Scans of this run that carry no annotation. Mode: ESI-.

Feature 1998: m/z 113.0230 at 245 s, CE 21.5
68.9942 <1.000>

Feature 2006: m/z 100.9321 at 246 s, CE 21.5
100.9321 <1.000>, 78.0341 <0.007>

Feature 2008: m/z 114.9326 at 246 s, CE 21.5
114.9327 <1.000>, 99.9242 <0.707>, 68.9943 <0.119>, 97.9298 <0.053>, 87.9368 <0.023>

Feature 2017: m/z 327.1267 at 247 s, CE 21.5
327.1268 <1.000>, 116.9272 <0.081>, 115.9193 <0.033>

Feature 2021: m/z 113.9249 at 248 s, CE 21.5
113.9248 <1.000>, 69.9976 <0.231>, 68.9942 <0.209>, 97.9299 <0.092>, 57.9728 <0.015>

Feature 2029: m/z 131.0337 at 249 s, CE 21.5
113.9247 <1.000>, 99.9243 <0.961>, 87.0435 <0.310>, 131.0339 <0.126>, 74.9688 <0.085>

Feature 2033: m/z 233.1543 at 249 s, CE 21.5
233.1542 <1.000>, 216.0402 <0.016>, 153.8719 <0.016>, 81.9663 <0.016>, 69.0929 <0.015>

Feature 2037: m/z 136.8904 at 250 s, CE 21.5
136.8905 <1.000>, 93.0331 <0.091>, 93.0445 <0.054>, 82.9262 <0.038>, 131.0245 <0.033>, 86.9164 <0.030>

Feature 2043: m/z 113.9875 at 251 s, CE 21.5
68.9942 <1.000>, 69.9976 <0.795>, 97.9298 <0.433>, 113.9880 <0.135>

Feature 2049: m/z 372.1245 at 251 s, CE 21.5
327.1274 <1.000>, 99.9241 <0.683>, 144.9221 <0.501>, 200.8582 <0.463>, 115.9192 <0.380>, 212.9102 <0.217>, 339.1360 <0.187>, 166.0641 <0.187>, 231.1574 <0.173>, 226.0023 <0.156>

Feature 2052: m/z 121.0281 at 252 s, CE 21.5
121.0282 <1.000>, 94.0283 <0.037>, 88.1170 <0.037>, 79.0303 <0.035>

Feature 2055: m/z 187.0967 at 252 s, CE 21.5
187.0967 <1.000>, 125.0958 <0.434>, 113.9247 <0.287>, 98.9376 <0.136>, 99.9242 <0.109>, 97.9299 <0.096>, 142.9278 <0.095>, 159.8925 <0.084>, 115.9194 <0.050>, 143.8978 <0.048>, 156.0744 <0.047>, 54.9350 <0.039>

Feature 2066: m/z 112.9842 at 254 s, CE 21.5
68.9942 <1.000>, 112.9842 <0.108>

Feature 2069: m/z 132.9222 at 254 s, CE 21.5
115.9193 <1.000>, 132.9221 <0.212>, 100.9319 <0.058>, 116.9195 <0.037>

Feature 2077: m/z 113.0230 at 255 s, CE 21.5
68.9942 <1.000>

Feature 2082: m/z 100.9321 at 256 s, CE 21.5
100.9321 <1.000>, 80.1110 <0.007>

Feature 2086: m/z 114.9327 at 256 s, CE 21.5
114.9326 <1.000>, 99.9242 <0.738>, 68.9941 <0.092>, 97.9298 <0.072>, 58.0449 <0.028>

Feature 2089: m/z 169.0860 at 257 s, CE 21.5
125.0959 <1.000>, 70.7370 <0.440>, 169.0864 <0.389>, 70.7412 <0.267>, 134.8929 <0.142>, 60.2752 <0.094>

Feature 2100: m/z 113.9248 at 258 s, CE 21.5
113.9249 <1.000>, 69.9976 <0.215>, 68.9942 <0.209>, 97.9298 <0.103>

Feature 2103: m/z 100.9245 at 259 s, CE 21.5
100.9245 <1.000>, 61.9678 <0.012>, 74.8990 <0.011>, 57.0330 <0.011>

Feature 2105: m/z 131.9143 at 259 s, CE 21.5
115.9193 <1.000>, 99.9243 <0.188>, 100.9318 <0.052>

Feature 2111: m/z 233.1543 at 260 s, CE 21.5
233.1544 <1.000>, 71.2128 <0.060>, 71.2168 <0.046>, 86.1847 <0.019>, 178.2476 <0.017>, 134.8736 <0.016>, 66.4043 <0.014>

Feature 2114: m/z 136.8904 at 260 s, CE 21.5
136.8904 <1.000>, 93.0330 <0.105>, 93.0445 <0.068>

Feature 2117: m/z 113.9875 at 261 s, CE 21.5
68.9943 <1.000>, 69.9975 <0.763>, 97.9299 <0.391>, 113.9873 <0.286>, 86.9273 <0.071>

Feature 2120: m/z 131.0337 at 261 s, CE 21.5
113.9249 <1.000>, 99.9244 <0.911>, 71.0347 <0.524>, 87.0437 <0.248>, 131.0335 <0.176>, 80.0558 <0.109>, 91.0501 <0.085>

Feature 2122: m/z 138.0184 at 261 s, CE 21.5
138.0184 <1.000>, 71.2145 <0.264>, 71.2103 <0.238>, 94.5105 <0.120>, 71.2178 <0.105>, 69.5068 <0.095>, 51.2733 <0.088>, 66.8905 <0.086>, 63.7324 <0.085>, 77.7446 <0.084>, 70.6906 <0.083>

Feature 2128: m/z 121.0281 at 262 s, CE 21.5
121.0281 <1.000>, 70.9853 <0.286>, 81.9440 <0.055>

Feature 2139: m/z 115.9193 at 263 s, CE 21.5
115.9193 <1.000>, 99.9243 <0.085>, 70.8867 <0.024>, 100.9243 <0.005>

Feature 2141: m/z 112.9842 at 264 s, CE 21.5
68.9942 <1.000>, 112.9842 <0.102>

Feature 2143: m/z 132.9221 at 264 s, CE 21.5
115.9193 <1.000>, 132.9221 <0.199>, 100.9321 <0.063>, 116.9195 <0.040>

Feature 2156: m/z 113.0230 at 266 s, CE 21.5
68.9942 <1.000>

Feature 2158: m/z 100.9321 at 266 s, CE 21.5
100.9321 <1.000>, 96.0826 <0.007>

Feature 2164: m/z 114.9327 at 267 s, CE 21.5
114.9327 <1.000>, 99.9243 <0.803>, 97.9299 <0.106>, 68.9942 <0.089>, 79.0744 <0.026>

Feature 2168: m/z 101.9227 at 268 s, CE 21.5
99.9243 <1.000>, 101.9227 <0.349>

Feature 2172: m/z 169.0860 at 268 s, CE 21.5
125.0959 <1.000>, 169.0860 <0.384>, 134.8935 <0.149>, 128.1588 <0.115>, 82.9873 <0.085>

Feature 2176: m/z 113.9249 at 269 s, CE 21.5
113.9249 <1.000>, 68.9942 <0.276>, 69.9976 <0.216>, 97.9296 <0.112>

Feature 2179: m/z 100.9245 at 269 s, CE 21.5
100.9245 <1.000>, 63.9594 <0.009>

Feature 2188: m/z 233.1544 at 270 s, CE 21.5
233.1543 <1.000>, 83.0487 <0.022>, 72.9958 <0.017>, 119.0553 <0.016>

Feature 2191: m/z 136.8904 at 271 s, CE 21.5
136.8904 <1.000>, 93.0332 <0.088>, 93.0439 <0.085>, 73.9954 <0.032>

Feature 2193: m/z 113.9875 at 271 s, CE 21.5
68.9943 <1.000>, 69.9976 <0.847>, 97.9297 <0.486>, 113.9877 <0.294>

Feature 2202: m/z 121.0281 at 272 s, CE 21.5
121.0282 <1.000>, 70.9852 <0.262>, 98.3423 <0.051>, 64.5948 <0.045>, 63.2689 <0.039>

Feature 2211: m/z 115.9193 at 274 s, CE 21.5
115.9193 <1.000>, 99.9243 <0.097>, 70.8866 <0.019>

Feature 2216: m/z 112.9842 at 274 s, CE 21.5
68.9942 <1.000>, 112.9842 <0.103>

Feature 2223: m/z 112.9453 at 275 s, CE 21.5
68.9942 <1.000>

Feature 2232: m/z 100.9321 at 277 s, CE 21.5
100.9321 <1.000>, 100.9245 <0.565>, 99.9243 <0.396>, 100.9645 <0.008>, 100.8972 <0.008>

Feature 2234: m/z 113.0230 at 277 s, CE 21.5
68.9942 <1.000>

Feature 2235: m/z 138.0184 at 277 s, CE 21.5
138.0183 <1.000>, 70.8867 <0.266>, 70.8908 <0.186>, 108.0198 <0.105>

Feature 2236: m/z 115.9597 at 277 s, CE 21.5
99.9243 <1.000>

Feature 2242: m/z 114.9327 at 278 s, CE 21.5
114.9327 <1.000>, 99.9243 <0.888>, 68.9942 <0.176>, 97.9298 <0.101>, 77.9086 <0.021>

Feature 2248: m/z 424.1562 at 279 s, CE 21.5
379.1579 <1.000>, 99.9242 <0.779>, 144.9218 <0.442>, 115.9192 <0.421>, 100.9321 <0.167>, 68.9863 <0.108>, 138.9081 <0.096>

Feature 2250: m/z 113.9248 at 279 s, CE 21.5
113.9249 <1.000>, 68.9942 <0.377>, 69.9976 <0.293>, 97.9297 <0.102>, 55.0238 <0.016>

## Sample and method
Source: Solanum lycopersicum
Mass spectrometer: Thermo Q Exactive Plus Orbitrap
Treatment: control (no waterlogging)
Strain: Moneymaker
Method: C30 reversed phase, negative mode
Extract: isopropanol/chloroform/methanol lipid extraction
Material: roots
Sample: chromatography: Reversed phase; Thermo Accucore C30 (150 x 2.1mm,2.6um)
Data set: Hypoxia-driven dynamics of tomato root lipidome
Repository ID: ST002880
